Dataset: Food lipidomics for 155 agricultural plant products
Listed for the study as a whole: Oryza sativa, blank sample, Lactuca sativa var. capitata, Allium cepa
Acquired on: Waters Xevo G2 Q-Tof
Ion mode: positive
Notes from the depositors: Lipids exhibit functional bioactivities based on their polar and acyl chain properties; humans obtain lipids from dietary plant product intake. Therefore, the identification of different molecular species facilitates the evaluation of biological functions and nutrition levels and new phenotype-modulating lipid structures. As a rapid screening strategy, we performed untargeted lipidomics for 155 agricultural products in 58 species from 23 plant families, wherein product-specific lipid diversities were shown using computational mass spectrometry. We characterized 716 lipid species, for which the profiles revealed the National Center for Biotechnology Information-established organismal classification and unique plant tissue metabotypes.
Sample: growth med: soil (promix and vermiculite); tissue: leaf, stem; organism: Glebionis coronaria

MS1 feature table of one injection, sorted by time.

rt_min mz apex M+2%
5.46 991.603 1.0e3 -
5.46 599.488 5.5e2 -
5.46 874.560 4.1e2 -
5.46 866.636 3.4e2 -
5.48 1019.767 1.2e3 -
5.48 748.595 6.8e2 -
5.48 816.593 6.6e2 -
5.48 778.521 6.0e2 -
5.48 241.205 4.1e2 -
5.48 598.469 2.9e2 -
5.51 904.577 1.3e3 -
5.51 907.512 1.1e3 -
5.51 697.646 1.0e3 -
5.51 952.543 1.0e3 -
5.51 715.505 6.2e2 -
5.51 579.503 3.6e2 -
5.51 909.506 3.1e2 -
5.51 817.642 3.0e2 -
5.54 937.517 7.8e2 -
5.54 803.616 7.3e2 -
5.54 716.516 6.3e2 -
5.58 147.934 7.6e2 -
5.58 337.276 7.4e2 -
5.58 665.586 4.4e2 -
5.58 917.517 3.8e2 -
5.58 1008.540 3.7e2 -
5.58 621.540 3.5e2 -
5.58 830.663 3.4e2 -
5.60 787.587 4.8e2 -
5.60 867.675 4.1e2 -
5.60 424.791 3.3e2 -
5.62 451.450 1.3e3 -
5.62 716.531 5.1e2 -
5.64 778.535 8.4e2 -
5.64 190.959 7.2e2 -
5.64 395.372 6.3e2 -
5.64 169.138 3.4e2 -
5.64 695.447 3.1e2 -
5.66 784.567 1.4e3 -
5.66 397.384 9.6e2 -
5.66 945.558 5.4e2 -
5.66 891.537 5.1e2 -
5.66 861.636 4.5e2 -
5.66 573.487 3.9e2 -
5.66 568.429 3.7e2 -
5.68 859.647 1.2e3 -
5.68 445.368 9.8e2 -
5.68 995.780 8.6e2 -
5.68 917.565 8.3e2 -
5.68 1044.784 4.2e2 -
5.68 873.076 4.0e2 -
5.68 688.499 3.1e2 -
5.70 898.683 1.2e3 -
5.70 679.628 7.7e2 -
5.70 907.523 4.8e2 -
5.70 779.529 3.5e2 -
5.72 845.624 8.4e2 -
5.72 1192.836 4.7e2 -
5.72 882.656 3.5e2 -
5.72 896.637 3.3e2 -
5.74 712.485 6.8e2 -
5.74 885.540 6.4e2 -
5.74 762.621 4.8e2 -
5.74 942.742 2.9e2 -
5.75 690.514 1.2e3 -
5.75 781.549 9.4e2 -
5.75 845.670 5.3e2 -
5.75 597.448 3.4e2 -
5.76 828.629 1.3e3 -
5.76 149.933 7.8e2 -
5.76 705.623 4.9e2 -
5.76 411.787 4.4e2 -
5.78 575.505 1.2e3 -
5.78 829.655 8.8e2 -
5.78 537.520 5.4e2 -
5.80 761.589 9.1e2 -
5.80 188.958 7.4e2 -
5.80 1026.769 5.8e2 -
5.80 991.623 5.6e2 -
5.82 190.958 6.6e2 -
5.82 188.962 5.8e2 -
5.82 1093.777 4.7e2 -
5.82 715.513 4.0e2 -
5.82 378.828 3.6e2 -
5.82 597.472 3.3e2 -
5.85 686.650 8.9e2 -
5.85 449.341 8.8e2 -
5.85 713.488 6.8e2 -
5.85 1057.734 6.8e2 -
5.85 778.546 5.8e2 -
5.85 171.151 3.6e2 -
5.87 391.285 1.1e3 -
5.87 654.646 1.1e3 -
5.87 836.631 5.0e2 -
5.87 779.532 5.0e2 -
5.87 845.629 4.1e2 -
5.87 908.535 3.7e2 -
5.88 517.296 1.2e3 -
5.88 582.544 1.0e3 -
5.88 147.928 7.4e2 -
5.88 792.535 6.6e2 -
5.88 813.635 3.8e2 -
5.88 552.538 3.2e2 -
5.89 566.516 1.2e3 -
5.89 861.060 9.2e2 -
5.89 813.666 3.8e2 -
5.92 724.683 1.3e3 -
5.92 760.572 1.3e3 -
5.92 565.517 8.9e2 -
5.92 549.493 7.3e2 -
5.92 887.005 6.1e2 -
5.92 886.534 4.8e2 -
5.92 757.519 3.5e2 -
5.92 785.595 3.2e2 -
5.95 714.506 1.4e3 -
5.95 907.515 4.9e2 -
5.97 882.691 1.4e3 -
5.97 657.581 1.2e3 -
5.97 862.663 9.6e2 -
5.97 554.442 9.6e2 -
5.97 411.783 8.7e2 -
5.97 756.539 7.9e2 -
5.97 781.547 7.3e2 -
5.97 715.497 6.0e2 -
5.97 892.552 5.8e2 -
5.97 716.522 5.3e2 -
5.97 611.483 4.5e2 -
5.97 897.677 4.0e2 -
5.99 547.515 1.0e3 -
5.99 425.291 9.7e2 -
5.99 823.663 8.7e2 -
5.99 170.130 8.7e2 -
5.99 575.500 6.1e2 -
5.99 787.607 5.6e2 -
5.99 1072.791 5.6e2 -
5.99 816.641 4.5e2 -
5.99 761.585 3.9e2 -
5.99 149.022 3.7e2 -
5.99 884.714 3.1e2 -
6.01 824.671 1.2e3 -
6.01 411.787 6.0e2 -
6.01 845.595 3.2e2 -
6.04 1002.763 1.3e3 -
6.04 765.620 1.0e3 -
6.04 648.607 9.6e2 -
6.04 691.521 4.0e2 -
6.04 426.302 3.4e2 -
6.04 830.579 3.1e2 -
6.08 1054.806 1.1e3 -
6.08 872.037 7.6e2 -
6.08 873.217 7.4e2 -
6.08 363.273 5.1e2 -
6.10 593.275 1.3e3 -
6.10 871.216 9.2e2 -
6.10 872.232 6.2e2 -
6.10 654.432 5.4e2 -
6.15 845.686 1.2e3 -
6.15 792.564 7.0e2 -
6.15 525.509 5.8e2 -
6.18 824.684 1.2e3 -
6.18 1030.793 1.2e3 -
6.18 715.511 8.3e2 -
6.18 1010.764 4.0e2 -
6.18 571.453 3.7e2 -
6.18 840.645 3.6e2 -
6.18 673.476 3.3e2 -
6.21 759.566 1.3e3 -
6.21 712.494 1.2e3 -
6.21 808.543 8.7e2 -
6.21 838.651 5.3e2 -
6.21 691.488 3.8e2 -
6.21 611.480 3.7e2 -
6.21 203.183 3.7e2 -
6.23 782.576 1.1e3 -
6.23 391.287 8.4e2 -
6.23 792.034 7.2e2 -
6.23 898.678 6.4e2 -
6.23 816.572 5.9e2 -
6.23 1583.064 4.9e2 -
6.23 916.570 3.2e2 -
6.26 714.503 1.4e3 -
6.26 603.604 7.5e2 -
6.26 874.688 6.3e2 -
6.26 716.499 5.2e2 -
6.26 781.567 4.2e2 -
6.26 169.137 3.9e2 -
6.28 759.577 1.0e3 -
6.28 854.680 9.0e2 -
6.28 620.580 8.5e2 -
6.28 924.716 5.5e2 -
6.28 909.527 4.4e2 -
6.31 907.526 5.0e2 -
6.33 682.669 7.6e2 -
6.33 786.614 7.4e2 -
6.33 831.668 7.0e2 -
6.33 756.564 5.7e2 -
6.33 581.440 5.2e2 -
6.33 536.421 4.4e2 -
6.33 118.086 2.9e2 -
6.35 430.375 5.4e2 -
